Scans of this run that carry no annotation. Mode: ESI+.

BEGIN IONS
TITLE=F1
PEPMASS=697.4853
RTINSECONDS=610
93.0369 4
108.0160 3
248.1803 6
312.1860 3
330.2690 7
381.2296 25
382.2341 4
576.5040 4
637.4794 21
638.4788 10
694.5294 4
695.4907 3
695.5419 4
697.4832 100
END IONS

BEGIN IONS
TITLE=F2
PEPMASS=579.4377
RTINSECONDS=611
107.0524 1
267.1958 1
285.2064 1
323.1853 2
324.1903 1
325.2021 6
326.2054 1
576.4928 4
577.4199 1
577.4900 2
579.4371 100
END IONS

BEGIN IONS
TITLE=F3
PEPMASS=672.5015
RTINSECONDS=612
352.2505 17
353.2531 5
416.2526 100
417.2548 29
418.2523 6
672.5016 5
END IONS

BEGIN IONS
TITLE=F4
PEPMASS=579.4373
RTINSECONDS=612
107.0544 1
135.0880 1
171.0957 1
262.2369 1
323.1859 3
324.1829 1
325.2016 8
326.2035 2
327.2194 1
561.4314 1
576.4935 3
577.4236 1
577.4964 1
579.4368 100
END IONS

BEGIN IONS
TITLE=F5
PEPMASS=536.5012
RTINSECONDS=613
250.2362 7
256.2477 4
262.2369 100
263.2404 24
280.2487 18
281.2527 3
END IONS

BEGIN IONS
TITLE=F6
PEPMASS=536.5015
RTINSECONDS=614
250.2366 8
256.2469 3
262.2371 100
263.2406 20
280.2490 19
281.2519 4
END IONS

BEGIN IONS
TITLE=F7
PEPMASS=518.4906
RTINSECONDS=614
94.0313 3
250.2373 9
256.2458 3
262.2372 100
263.2392 22
280.2500 19
281.2516 5
END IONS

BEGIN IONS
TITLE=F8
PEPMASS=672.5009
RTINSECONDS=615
352.2510 22
353.2580 7
416.2524 100
417.2562 24
418.2499 7
669.5051 3
672.4976 19
END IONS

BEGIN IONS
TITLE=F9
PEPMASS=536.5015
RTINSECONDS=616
94.0314 3
250.2364 9
256.2473 5
262.2367 100
263.2402 23
264.2461 3
280.2490 16
281.2536 5
282.2645 4
518.4884 4
END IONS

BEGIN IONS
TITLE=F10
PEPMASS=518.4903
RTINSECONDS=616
94.0313 8
163.1284 3
250.2328 8
251.2426 4
261.1729 4
262.2365 100
263.2427 16
280.2480 14
500.4764 4
515.3484 8
515.4015 4
516.2816 3
516.4502 4
END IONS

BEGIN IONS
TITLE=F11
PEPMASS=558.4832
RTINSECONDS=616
109.0706 10
133.0714 6
135.0905 5
148.0937 5
161.1069 5
173.1082 7
196.0705 5
213.1449 5
282.2663 4
283.1895 5
303.2158 8
537.5004 4
556.4376 7
558.4831 100
END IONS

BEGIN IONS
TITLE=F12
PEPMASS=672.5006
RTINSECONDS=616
163.1222 5
165.0663 10
181.0981 5
352.2504 27
353.2511 5
416.2532 100
417.2560 31
418.2475 4
419.2629 4
609.5014 4
669.5065 5
669.5587 4
670.5728 4
672.5012 19
END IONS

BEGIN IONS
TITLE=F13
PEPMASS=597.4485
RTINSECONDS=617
213.1075 5
216.0926 7
227.1226 6
271.1516 6
285.1682 5
309.2087 9
310.2145 6
335.2449 6
341.1979 16
429.3232 5
579.4386 30
580.4408 11
595.4432 18
597.4476 100
END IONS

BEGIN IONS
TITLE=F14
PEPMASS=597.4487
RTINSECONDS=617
213.1043 5
271.1519 7
283.1532 6
285.1663 5
309.2073 6
310.2152 7
323.1841 8
341.1971 20
342.1993 5
579.4344 52
580.4388 20
581.4456 6
595.4502 20
597.4503 100
END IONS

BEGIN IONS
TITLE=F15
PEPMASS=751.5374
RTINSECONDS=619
237.2024 1
239.2213 2
313.2581 2
383.3592 1
384.3607 1
447.2835 1
495.2874 7
496.2969 2
497.3054 17
498.3097 5
581.4560 3
582.4523 1
749.5689 1
751.5352 100
END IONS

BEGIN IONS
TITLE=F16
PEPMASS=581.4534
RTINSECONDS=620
215.1229 1
280.2565 1
282.2616 1
286.2404 2
301.2063 1
323.1863 2
325.2040 4
326.2115 2
327.2174 4
578.4352 1
578.5017 1
579.3445 1
579.4360 20
581.4530 100
END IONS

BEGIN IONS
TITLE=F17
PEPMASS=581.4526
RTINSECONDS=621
147.0890 1
157.0740 1
282.2650 1
296.3204 1
323.1837 2
325.2017 4
326.2102 1
327.2184 5
328.2333 1
329.2337 1
578.4291 1
578.6560 1
579.4380 8
581.4530 100
END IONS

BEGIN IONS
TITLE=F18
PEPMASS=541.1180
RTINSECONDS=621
105.0388 14
119.0542 10
147.0886 11
159.0898 12
197.1096 13
211.1270 10
227.1598 13
264.2520 25
267.1963 26
282.2619 16
285.2080 14
301.0453 15
538.6189 13
541.1190 100
END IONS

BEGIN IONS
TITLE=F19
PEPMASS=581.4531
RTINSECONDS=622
173.1093 1
325.2033 3
326.2068 1
327.2159 6
328.2195 1
579.4384 6
581.4527 100
END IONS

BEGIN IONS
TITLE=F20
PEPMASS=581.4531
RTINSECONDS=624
282.2630 7
283.2628 3
296.3143 4
323.1840 5
325.1983 6
326.2033 4
327.2174 12
355.1716 5
578.4199 4
578.4761 4
578.6110 4
579.3677 4
579.4385 57
581.4518 100
END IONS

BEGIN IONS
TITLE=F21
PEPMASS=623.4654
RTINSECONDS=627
331.9414 2
367.2121 3
393.9633 6
413.9715 4
415.9644 5
455.9810 5
475.9876 6
477.9855 11
540.0035 28
541.0074 3
558.0156 9
563.4424 13
564.4449 6
623.4645 100
END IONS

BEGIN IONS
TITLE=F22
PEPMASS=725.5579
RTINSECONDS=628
255.1929 3
381.3381 4
383.3608 3
469.3094 36
470.3120 13
593.5166 4
607.3914 4
666.5449 18
667.5506 6
685.4364 5
686.4413 5
722.5566 7
723.5637 9
725.5572 100
END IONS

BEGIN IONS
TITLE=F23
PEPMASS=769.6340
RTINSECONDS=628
184.0503 12
205.0627 9
347.2460 3
371.2507 4
387.2425 2
389.2567 4
513.3837 5
514.3939 2
766.5682 3
766.6521 3
766.6982 2
767.5690 3
767.6293 4
769.6339 100
END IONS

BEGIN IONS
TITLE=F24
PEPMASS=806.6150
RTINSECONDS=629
184.0503 1
803.6112 1
804.5458 1
804.6411 1
806.6156 100
END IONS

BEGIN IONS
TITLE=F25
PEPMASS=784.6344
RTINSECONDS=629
259.2261 15
276.2532 100
277.2553 21
294.2653 11
328.3097 17
329.3126 6
424.3723 15
586.5546 31
587.5573 17
588.5672 9
604.5660 16
605.5638 8
766.6222 13
767.6240 5
END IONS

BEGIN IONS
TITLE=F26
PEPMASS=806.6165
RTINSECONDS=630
803.6279 1
806.6155 100
END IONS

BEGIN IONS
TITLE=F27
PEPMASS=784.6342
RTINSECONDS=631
247.2254 6
259.2258 20
276.2534 100
277.2553 23
294.2630 10
328.3083 18
424.3704 13
586.5569 27
587.5554 18
588.5689 8
604.5660 19
605.5707 7
766.6188 11
767.6255 6
END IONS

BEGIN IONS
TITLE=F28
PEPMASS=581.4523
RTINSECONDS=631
93.0359 1
107.0527 2
135.0886 1
145.0715 1
159.0909 1
264.2567 1
282.2662 2
300.3043 1
325.2018 8
326.2021 1
327.2131 2
578.4261 12
579.4319 11
581.4521 100
END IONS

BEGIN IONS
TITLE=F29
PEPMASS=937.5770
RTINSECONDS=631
492.2132 5
551.2256 6
595.2169 8
609.2299 15
610.2394 5
615.2849 5
627.2458 100
628.2449 46
629.2487 14
641.2653 6
659.2728 45
660.2733 16
806.6108 8
937.5775 6
END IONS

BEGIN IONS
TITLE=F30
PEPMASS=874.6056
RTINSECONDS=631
207.9787 10
536.1964 8
568.2296 7
806.6150 100
807.6216 55
808.6204 10
809.6351 3
828.5954 5
846.5389 4
871.6658 4
872.6350 5
872.6940 4
874.5988 5
END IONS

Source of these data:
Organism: Sarcophyton trocheliophorum
MS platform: maXis
Latitude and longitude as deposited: 7.08 N, 134.26 E
Method: C18 reverse phase, ESI positive, maXis
Extract: dichloromethane-methanol (1:1)
Material: soft coral tissue, dried
Title: Sarcophyton coral samples from Palau
